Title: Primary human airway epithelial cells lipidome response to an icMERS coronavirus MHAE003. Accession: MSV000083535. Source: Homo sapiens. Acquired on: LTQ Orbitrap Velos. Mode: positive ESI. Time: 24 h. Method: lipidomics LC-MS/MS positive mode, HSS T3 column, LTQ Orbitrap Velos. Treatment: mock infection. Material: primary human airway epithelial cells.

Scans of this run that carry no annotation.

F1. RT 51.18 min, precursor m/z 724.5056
184.073:5
493.250:4
495.266:5
549.313:41
551.329:9
605.376:100
607.392:5
623.385:3
661.438:93
679.448:8

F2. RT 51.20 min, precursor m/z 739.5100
184.115:4
598.664:50
641.605:5
648.568:5
680.755:9
681.730:6
720.508:4
721.762:19
722.518:100
723.163:4

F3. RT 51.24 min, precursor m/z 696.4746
419.326:12
420.387:11
476.419:31
541.712:11
639.678:23
640.562:100
651.617:51
677.827:15
678.784:44
679.643:55

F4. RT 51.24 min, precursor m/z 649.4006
227.201:27
255.232:29
307.110:22
331.110:25
363.173:50
387.173:88
481.214:37
495.267:29
537.277:100
593.340:23

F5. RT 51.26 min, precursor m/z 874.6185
195.085:43
196.233:64
581.776:11
605.752:10
679.718:16
680.747:13
689.878:100
756.898:8
757.787:46
856.892:22

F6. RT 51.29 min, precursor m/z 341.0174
135.077:3
137.131:3
176.216:4
218.260:3
269.333:4
281.340:7
321.886:8
324.281:3
325.140:100
326.000:8

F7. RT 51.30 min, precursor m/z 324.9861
151.196:9
213.273:21
227.286:7
237.207:16
264.232:19
269.274:88
296.052:5
297.365:17
307.365:100
310.143:13

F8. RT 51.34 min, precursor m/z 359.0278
137.151:11
149.185:14
159.146:7
192.171:16
231.109:13
266.124:13
299.344:11
316.364:10
341.264:100
342.203:17

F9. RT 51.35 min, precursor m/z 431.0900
149.045:27
151.042:11
167.056:11
201.128:11
202.131:12
343.016:41
359.029:20
360.029:15
361.026:100
431.087:8

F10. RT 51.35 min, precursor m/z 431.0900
202.196:2
341.200:16
342.203:15
343.231:100
361.179:3

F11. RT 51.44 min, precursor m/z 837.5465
184.183:15
652.024:16
652.878:100
696.893:11
706.796:9
720.832:14
725.859:12
761.933:8
778.971:21
819.930:48

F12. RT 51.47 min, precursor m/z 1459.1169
685.863:2
703.771:56
717.896:3
756.735:85
770.802:11
939.821:100
940.488:4

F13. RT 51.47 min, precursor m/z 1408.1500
685.788:3
686.881:2
703.797:79
704.795:100
705.756:26
717.830:3
718.818:4
886.911:47
887.877:70
888.883:26

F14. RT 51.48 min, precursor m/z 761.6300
185.206:28
454.653:6
575.829:24
576.773:100
620.934:25
649.797:6
701.887:7
703.828:15
706.621:10
725.892:7

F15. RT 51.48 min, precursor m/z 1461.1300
703.760:40
704.767:44
705.748:10
756.756:59
757.761:73
758.758:21
771.800:8
939.848:62
940.858:100
941.834:26

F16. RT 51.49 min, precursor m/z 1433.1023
685.852:2
703.769:56
717.768:3
730.755:83
731.692:2
744.805:8
913.829:100
914.500:4

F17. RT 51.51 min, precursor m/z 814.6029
184.188:20
559.401:5
627.863:8
628.860:31
629.853:100
727.800:5
756.727:38
773.228:5
780.881:5
796.989:15

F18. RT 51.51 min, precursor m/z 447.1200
149.045:33
151.041:7
167.056:7
225.045:7
326.986:7
341.015:5
343.016:35
359.028:12
360.029:18
361.026:100

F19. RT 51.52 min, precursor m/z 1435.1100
703.789:48
704.811:58
705.769:12
730.738:61
731.736:78
732.713:23
745.867:9
913.876:69
914.858:100
915.839:34

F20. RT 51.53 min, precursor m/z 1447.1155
685.806:2
703.787:51
717.921:3
744.003:4
744.803:75
745.716:2
758.843:10
927.845:100
928.677:3

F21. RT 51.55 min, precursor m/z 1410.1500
98.984:2
125.000:5
184.073:100
185.077:22
186.078:12

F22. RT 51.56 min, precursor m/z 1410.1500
703.851:37
704.844:96
705.820:100
706.821:59
707.835:9
886.986:19
887.927:58
888.918:79
889.917:59
890.945:11

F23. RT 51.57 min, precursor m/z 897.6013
336.334:58
559.531:34
604.844:53
703.800:55
714.900:40
745.340:36
756.758:95
780.854:100
862.882:42
879.969:98

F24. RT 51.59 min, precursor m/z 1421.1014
703.792:52
704.783:2
718.175:10
718.786:66
719.954:3
732.805:8
901.833:100
902.816:3
1362.516:2

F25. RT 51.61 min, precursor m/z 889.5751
174.085:6
184.074:100
185.077:23
186.079:14
271.834:7
389.970:7
647.069:7
681.202:8
709.761:7
759.358:7

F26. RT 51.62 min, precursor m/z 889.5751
581.682:16
603.841:7
607.624:9
629.855:100
704.901:21
705.833:12
706.886:41
757.859:15
758.853:35
871.972:30

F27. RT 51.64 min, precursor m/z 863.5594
520.743:15
521.748:29
539.728:6
583.851:5
603.790:39
730.725:6
732.867:24
746.818:6
845.903:100
846.671:5

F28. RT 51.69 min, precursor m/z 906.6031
429.191:28
449.783:28
490.313:34
523.474:26
580.783:26
629.874:32
703.965:38
768.695:38
872.059:42
889.026:100

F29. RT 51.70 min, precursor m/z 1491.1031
703.782:100
704.724:64
732.844:21
760.852:25
786.867:51
787.845:61
788.901:53
969.905:80
971.019:92
971.962:73

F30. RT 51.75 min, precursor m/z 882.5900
308.243:20
527.792:19
600.740:23
627.848:17
806.803:19
810.437:23
823.911:37
864.334:16
864.944:100
866.075:23

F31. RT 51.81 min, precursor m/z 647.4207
479.235:7
535.298:53
591.360:100
647.423:88

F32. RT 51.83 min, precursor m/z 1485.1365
703.743:50
704.885:14
730.735:93
744.803:14
756.747:100
770.814:16
782.765:71
783.796:31
965.825:85
966.847:41

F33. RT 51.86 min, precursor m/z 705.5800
184.074:100
185.077:26
186.078:11

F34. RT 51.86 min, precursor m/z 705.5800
184.143:100
185.117:34
186.135:11
686.903:3
687.806:15

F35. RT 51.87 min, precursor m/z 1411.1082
703.852:5
704.841:8
705.914:7
706.781:100
707.748:13
708.810:7
720.802:13
889.870:12
890.905:14
891.877:12

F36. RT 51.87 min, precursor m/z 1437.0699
706.757:90
707.751:34
720.763:13
721.765:5
730.750:100
731.731:37
744.737:17
745.753:6
889.845:4
913.832:6

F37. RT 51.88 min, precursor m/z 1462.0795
706.778:88
707.788:32
720.797:13
721.804:6
731.798:8
756.828:100
757.820:42
770.791:14
771.916:5
939.921:7

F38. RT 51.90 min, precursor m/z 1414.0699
706.751:86
707.746:100
708.724:27
720.768:11
721.744:18
722.782:5
889.834:6
890.875:9
891.971:3
1354.302:4

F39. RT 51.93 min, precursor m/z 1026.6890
522.671:16
540.696:100
541.297:3
702.641:21
864.755:35
865.425:2
1008.984:6

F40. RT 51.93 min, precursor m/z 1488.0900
706.721:79
720.779:11
730.772:15
731.768:17
756.766:17
757.772:19
782.004:7
782.808:100
796.841:15
965.865:6

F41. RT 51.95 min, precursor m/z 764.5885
577.729:16
578.740:15
579.765:75
623.859:6
706.780:100

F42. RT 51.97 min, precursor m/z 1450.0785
705.974:3
706.773:89
720.759:13
744.803:100
745.828:6
758.863:16
889.914:5
927.993:6
1391.484:5

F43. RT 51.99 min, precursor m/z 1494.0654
706.765:100
707.829:48
708.933:32
710.869:12
786.987:54
787.924:60
788.914:55
800.921:13
801.909:19
1435.503:11

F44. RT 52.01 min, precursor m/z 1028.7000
523.737:21
524.685:17
540.708:66
541.689:100
542.782:93
703.939:23
704.770:32
866.005:21
866.883:66
1010.868:15

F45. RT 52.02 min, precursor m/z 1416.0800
125.000:4
184.073:100
185.077:21
186.078:10
708.547:2

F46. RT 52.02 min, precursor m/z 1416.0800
706.772:43
707.783:96
708.755:100
709.738:54
720.764:6
721.763:14
722.729:17
723.756:8
891.819:6
1356.388:8

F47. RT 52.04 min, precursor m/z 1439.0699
706.785:62
707.780:88
708.766:54
721.808:13
730.787:53
731.795:100
732.790:76
733.792:14
745.761:15
746.795:11

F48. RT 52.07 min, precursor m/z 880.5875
309.383:71
311.238:46
539.895:31
556.753:26
601.668:100
611.763:24
706.969:26
774.956:21
846.015:21
863.133:89

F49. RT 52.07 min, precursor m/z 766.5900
125.000:6
146.981:40
155.010:10
184.074:100
323.235:6
410.662:6
417.444:6
561.490:18
583.471:31
673.069:6

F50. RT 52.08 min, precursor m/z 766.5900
579.777:8
580.814:7
581.756:15
583.623:18
625.829:15
706.781:7
707.708:100
708.739:93
748.946:16
749.829:14

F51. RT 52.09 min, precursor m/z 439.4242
115.147:100
140.133:6
153.168:12
171.205:56
185.173:52
185.844:7
201.202:3
420.713:5

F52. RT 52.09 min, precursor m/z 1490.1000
706.747:61
707.756:68
708.819:14
720.776:13
721.844:12
782.826:70
783.836:100
784.838:23
796.857:10
797.850:17

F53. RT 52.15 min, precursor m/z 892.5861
227.283:31
294.146:29
706.914:32
707.857:37
724.700:33
847.010:36
848.062:30
860.836:31
874.899:100
875.890:65

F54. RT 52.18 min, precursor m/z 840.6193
184.116:56
309.368:53
653.967:10
655.761:100
707.747:28
708.861:33
709.850:50
781.863:8
782.901:29
822.865:22

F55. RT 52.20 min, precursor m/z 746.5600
184.159:100
185.162:27
186.212:9
622.730:2
686.673:7
687.666:19
728.898:4

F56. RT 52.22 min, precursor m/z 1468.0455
706.780:87
707.842:36
708.804:13
720.859:16
758.831:9
759.878:15
760.848:71
761.797:69
762.891:100
776.884:17

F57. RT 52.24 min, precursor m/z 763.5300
184.073:100
185.077:12
577.517:3
578.522:26
665.460:2

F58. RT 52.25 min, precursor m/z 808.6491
184.074:33
185.077:4
227.201:98
255.232:27
283.263:100

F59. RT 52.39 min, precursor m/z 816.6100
184.138:100
184.897:10
629.806:9
630.813:13
631.809:73
675.683:2
731.868:5
757.676:2
758.763:2
798.899:11

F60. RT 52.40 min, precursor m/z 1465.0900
706.765:39
707.783:66
708.773:39
732.806:100
733.798:35
746.819:14
756.801:37
757.804:75
758.795:56
771.823:11

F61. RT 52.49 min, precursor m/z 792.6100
184.123:22
573.726:7
605.726:50
606.774:25
607.724:100
609.675:9
707.724:9
733.660:12
734.799:13
774.794:53

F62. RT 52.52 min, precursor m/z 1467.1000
732.788:55
733.798:100
734.768:64
735.747:11
746.799:8
747.803:15
748.815:10
916.872:6
917.865:5
1407.419:5

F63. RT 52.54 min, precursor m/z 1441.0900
706.807:50
707.809:90
708.816:53
721.813:13
732.833:51
733.846:100
734.829:66
735.818:16
747.854:14
748.832:10

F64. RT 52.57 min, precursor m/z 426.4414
189.088:3
300.327:4
309.833:3
319.993:3
354.373:4
366.373:9
370.400:3
396.420:17
408.420:100
420.779:4

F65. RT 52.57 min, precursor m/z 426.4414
204.217:22
213.201:34
310.361:56
326.739:68
337.390:33
366.396:100
380.675:87
384.169:23
398.653:77
399.481:36

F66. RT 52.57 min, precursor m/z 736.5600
125.000:3
184.073:100
185.077:42
186.078:48
187.081:11
736.570:3

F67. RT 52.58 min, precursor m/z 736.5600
184.145:100
185.097:55
186.120:50
187.085:14
188.179:4
595.784:16
693.698:9

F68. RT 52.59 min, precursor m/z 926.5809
599.748:11
700.789:4
726.823:8
732.786:100
740.722:30
741.748:10
756.845:3
828.908:3
868.939:6
908.975:4

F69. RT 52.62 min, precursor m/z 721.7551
184.205:100
185.171:25
369.189:42
536.658:15
538.788:22
647.630:23
662.781:89
665.688:48
685.844:14
703.902:60

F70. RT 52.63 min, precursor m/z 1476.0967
706.758:6
732.742:92
733.703:5
744.781:100
746.778:16
758.782:15
927.838:5
1109.506:5
1110.387:5
1417.400:7

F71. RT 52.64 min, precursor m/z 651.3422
184.178:6
296.096:8
322.161:49
593.666:3
594.598:13
595.562:17
632.618:8
633.840:31
634.555:100

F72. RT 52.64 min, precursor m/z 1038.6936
364.227:9
435.899:10
462.395:10
534.813:37
696.931:10
858.848:8
876.978:13
963.295:8
1007.061:56
1020.938:100

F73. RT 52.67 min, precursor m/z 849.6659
117.139:100
118.142:14
184.073:69
227.201:3
291.112:2
732.556:3

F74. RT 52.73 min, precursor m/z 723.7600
184.114:64
185.040:29
283.338:15
368.654:100
635.787:17
665.837:25
667.828:45
678.724:37
705.780:72
706.691:48

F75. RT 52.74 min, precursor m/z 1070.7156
566.738:18
584.740:100
585.629:4
746.742:20
756.899:2
907.777:3
908.841:38
1052.856:5

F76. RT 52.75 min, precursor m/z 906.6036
280.257:9
309.372:52
583.926:9
585.724:10
720.930:9
794.880:17
805.092:15
808.959:15
888.941:100
889.960:24

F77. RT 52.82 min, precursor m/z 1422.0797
688.766:3
689.847:5
690.768:100
691.602:3
704.797:9
732.781:69
733.766:7
746.749:12
915.873:11
1363.365:5

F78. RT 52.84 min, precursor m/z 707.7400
184.074:100
185.077:14
354.373:13

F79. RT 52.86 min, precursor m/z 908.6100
364.406:21
541.801:13
584.787:100
603.725:49
604.579:14
648.477:10
722.641:83
738.727:21
747.011:12
891.167:35

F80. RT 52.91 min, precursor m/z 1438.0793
704.904:3
705.838:5
706.724:90
720.776:12
732.749:100
733.744:6
746.818:15
889.874:5
915.834:8
1379.384:5

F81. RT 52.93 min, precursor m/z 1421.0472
688.843:100
689.775:51
702.784:13
703.807:12
714.772:15
730.865:7
732.704:86
733.867:60
790.872:7
1403.284:7

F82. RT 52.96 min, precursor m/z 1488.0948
732.804:85
746.890:13
754.848:11
755.829:12
756.803:100
770.822:14
782.839:7
915.917:6
939.995:4
1429.464:6

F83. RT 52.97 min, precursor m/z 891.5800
584.479:6
606.486:5
629.810:16
630.880:23
631.760:100
758.611:5
760.841:15
859.967:7
873.313:11
873.997:16

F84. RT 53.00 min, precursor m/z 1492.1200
732.765:88
733.778:85
734.748:19
746.829:14
747.892:13
758.814:84
759.785:100
760.793:26
772.796:12
773.837:14

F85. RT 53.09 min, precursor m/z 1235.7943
491.600:23
530.607:21
633.740:21
782.906:23
909.098:19
1080.189:23
1123.199:100
1124.321:44
1131.374:20
1176.147:25

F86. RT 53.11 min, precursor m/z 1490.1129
732.756:92
733.724:3
746.806:13
757.932:3
758.794:100
772.825:12
915.864:4
941.869:6
1431.407:6

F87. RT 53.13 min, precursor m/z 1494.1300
98.984:4
125.000:10
184.073:100
185.077:19
186.078:9

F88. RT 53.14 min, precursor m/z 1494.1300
732.841:38
733.837:85
734.831:88
735.830:42
747.853:13
748.841:13
758.864:37
759.873:87
760.846:100
761.825:54

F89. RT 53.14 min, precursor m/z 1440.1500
705.805:32
706.819:69
707.790:49
732.793:58
733.772:100
734.767:55
915.861:31
916.908:79
917.900:68
918.890:12

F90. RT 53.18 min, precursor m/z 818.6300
184.154:66
518.545:24
631.671:29
632.846:29
633.853:77
732.850:48
733.845:100
759.891:30
760.913:54
800.967:79

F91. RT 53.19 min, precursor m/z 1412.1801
705.780:78
706.772:100
707.758:24
719.816:3
720.791:3
888.846:34
889.867:59
890.872:19

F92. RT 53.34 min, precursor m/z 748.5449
184.189:68
198.218:5
409.495:4
563.786:100
564.994:2
565.813:3
607.711:13
689.835:6
730.777:17
731.851:3

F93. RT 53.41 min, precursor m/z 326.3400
137.057:5
227.044:3
248.246:2
251.105:5
267.315:100
268.186:12
282.300:3
291.327:2

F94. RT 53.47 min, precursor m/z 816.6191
184.133:67
629.780:18
630.776:8
631.738:100
632.434:5
758.844:28

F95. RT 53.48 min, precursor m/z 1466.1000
732.796:86
733.778:100
734.781:22
746.826:13
747.809:14
748.780:4
759.809:4
915.947:3
916.895:6
1406.375:5

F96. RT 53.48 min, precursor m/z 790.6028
184.120:10
603.700:14
604.736:15
605.731:100
649.798:2
732.746:40
772.821:2

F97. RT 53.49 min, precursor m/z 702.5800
184.125:14
364.441:5
520.726:2
521.700:4
522.711:8
540.739:7
561.688:21
683.875:4
684.793:100

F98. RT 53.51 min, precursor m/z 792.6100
184.065:100
607.782:5
733.880:2
774.826:14

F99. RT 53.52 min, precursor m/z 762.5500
184.142:21
185.142:13
186.168:10
187.187:3
577.693:100
621.842:4

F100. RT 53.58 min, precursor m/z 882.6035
308.184:100
313.359:14
364.451:22
696.758:91
697.829:17
707.726:15
794.526:17
822.955:32
825.031:19
864.964:28
